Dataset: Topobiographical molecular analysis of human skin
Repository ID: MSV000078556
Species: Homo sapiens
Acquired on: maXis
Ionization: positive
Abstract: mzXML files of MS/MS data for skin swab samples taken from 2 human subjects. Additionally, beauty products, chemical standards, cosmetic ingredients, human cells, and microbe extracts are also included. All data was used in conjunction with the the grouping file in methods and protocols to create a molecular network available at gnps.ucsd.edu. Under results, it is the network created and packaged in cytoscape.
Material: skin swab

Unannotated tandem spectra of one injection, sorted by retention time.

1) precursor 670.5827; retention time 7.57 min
Peak	ProductMz	Abund
1	123.108	4
2	133.085	6
3	149.058	4
4	168.109	4
5	175.131	4
6	210.122	3
7	220.112	3
8	221.107	3
9	221.135	4
10	239.219	4
11	283.263	100
12	284.265	32
13	284.307	5
14	285.267	6
15	309.180	4
16	328.278	5
17	354.075	4
18	366.273	4
19	386.796	3
20	408.374	4
21	415.341	5
22	416.257	4
23	512.765	7
24	651.458	3
25	653.488	32
26	654.487	12
27	655.503	5
28	668.148	4

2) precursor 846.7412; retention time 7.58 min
Peak	ProductMz	Abund
1	83.092	54
2	115.111	37
3	117.097	38
4	159.139	54
5	173.152	79
6	174.169	54
7	187.141	42
8	191.158	42
9	231.197	100
10	249.110	46
11	249.230	40
12	279.142	44
13	285.173	42
14	289.232	42
15	297.909	52
16	307.238	38
17	347.282	46
18	364.210	38
19	365.281	38
20	412.363	38
21	483.355	50
22	544.810	44
23	746.138	38
24	829.624	54
25	830.634	52
26	841.883	38
27	843.118	44
28	844.083	54

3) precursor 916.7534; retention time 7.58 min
Peak	ProductMz	Abund
1	93.075	13
2	132.095	12
3	197.013	11
4	247.936	43
5	250.911	11
6	254.921	11
7	266.918	12
8	299.951	12
9	309.279	100
10	310.281	14
11	337.101	17
12	341.938	12
13	342.925	12
14	362.020	11
15	431.954	14
16	434.726	14
17	453.942	22
18	543.951	12
19	545.956	16
20	565.962	24
21	606.847	13
22	676.000	24
23	677.973	48
24	789.995	48
25	852.513	13
26	899.631	12
27	900.623	13
28	914.255	12

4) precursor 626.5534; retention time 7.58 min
Peak	ProductMz	Abund
1	93.067	3
2	133.087	3
3	141.053	3
4	177.111	5
5	186.125	4
6	283.263	100
7	284.266	27
8	285.274	8
9	415.345	4
10	545.397	7
11	546.406	5
12	609.457	22
13	610.462	12
14	611.466	6

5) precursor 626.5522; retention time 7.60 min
Peak	ProductMz	Abund
1	177.108	7
2	221.136	4
3	283.262	100
4	284.268	14
5	285.269	3
6	308.687	4
7	327.290	4
8	371.227	5
9	545.406	5
10	609.456	24
11	610.461	16

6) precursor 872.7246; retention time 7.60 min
Peak	ProductMz	Abund
1	121.098	8
2	123.111	10
3	133.087	9
4	135.082	8
5	149.128	8
6	165.081	8
7	177.109	11
8	183.161	9
9	221.136	15
10	249.182	11
11	266.957	10
12	308.185	9
13	309.278	100
14	310.283	26
15	337.104	8
16	341.242	10
17	365.133	13
18	379.297	8
19	429.350	8
20	441.346	8
21	527.487	8
22	560.410	13
23	631.373	8
24	661.079	8
25	757.050	8
26	855.590	13
27	855.653	8
28	868.600	8

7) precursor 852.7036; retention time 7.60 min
Peak	ProductMz	Abund
1	167.085	30
2	173.153	27
3	174.156	26
4	189.033	32
5	218.140	37
6	243.165	30
7	263.205	26
8	271.150	27
9	290.234	32
10	309.316	32
11	341.194	29
12	366.133	38
13	377.182	30
14	389.249	26
15	405.876	26
16	448.315	29
17	458.029	34
18	505.348	29
19	508.855	38
20	564.395	26
21	576.031	27
22	679.481	27
23	680.476	29
24	717.520	27
25	790.926	33
26	834.589	29
27	848.660	100
28	849.664	38

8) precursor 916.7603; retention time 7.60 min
Peak	ProductMz	Abund
1	105.068	30
2	115.058	24
3	137.135	30
4	162.096	29
5	175.125	28
6	219.979	24
7	229.929	25
8	247.932	31
9	248.920	25
10	249.000	53
11	264.277	27
12	278.969	27
13	285.146	25
14	289.111	24
15	309.282	69
16	317.939	25
17	321.926	29
18	345.050	28
19	451.946	36
20	453.963	43
21	545.959	42
22	565.961	28
23	677.974	100
24	718.996	27
25	770.016	25
26	787.402	31
27	789.996	39
28	914.638	27

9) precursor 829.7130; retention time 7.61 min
Peak	ProductMz	Abund
1	115.112	24
2	117.092	10
3	159.138	15
4	173.154	100
5	174.156	14
6	175.132	20
7	176.137	5
8	231.197	50
9	232.197	15
10	233.174	14
11	247.184	4
12	289.237	23
13	290.243	7
14	291.219	9
15	309.222	6
16	309.279	40
17	310.227	4
18	310.281	11
19	311.281	8
20	347.279	15
21	348.283	7
22	349.259	8
23	350.258	5
24	405.320	5
25	407.302	5
26	551.292	5
27	811.586	7
28	826.530	5

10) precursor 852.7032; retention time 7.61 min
Peak	ProductMz	Abund
1	231.202	20
2	232.204	21
3	256.052	16
4	309.277	14
5	338.104	20
6	679.446	17
7	717.517	16
8	718.527	16
9	773.063	14
10	831.624	27
11	848.654	100
12	849.654	79
13	850.668	30

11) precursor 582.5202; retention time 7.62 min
Peak	ProductMz	Abund
1	283.262	100
2	284.212	3
3	284.266	26
4	285.265	5
5	337.104	4
6	415.342	3
7	565.431	37
8	566.435	15
9	567.446	3

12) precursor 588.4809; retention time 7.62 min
Peak	ProductMz	Abund
1	120.995	38
2	147.047	40
3	175.134	100
4	181.055	50
5	217.081	38
6	233.180	50
7	249.098	38
8	283.261	46
9	286.262	40
10	295.197	38
11	313.259	42
12	315.254	52
13	331.216	26
14	363.357	40
15	390.268	42
16	391.345	38
17	458.829	44
18	469.361	44
19	530.482	42
20	535.425	50
21	549.418	32
22	553.438	46
23	585.464	44
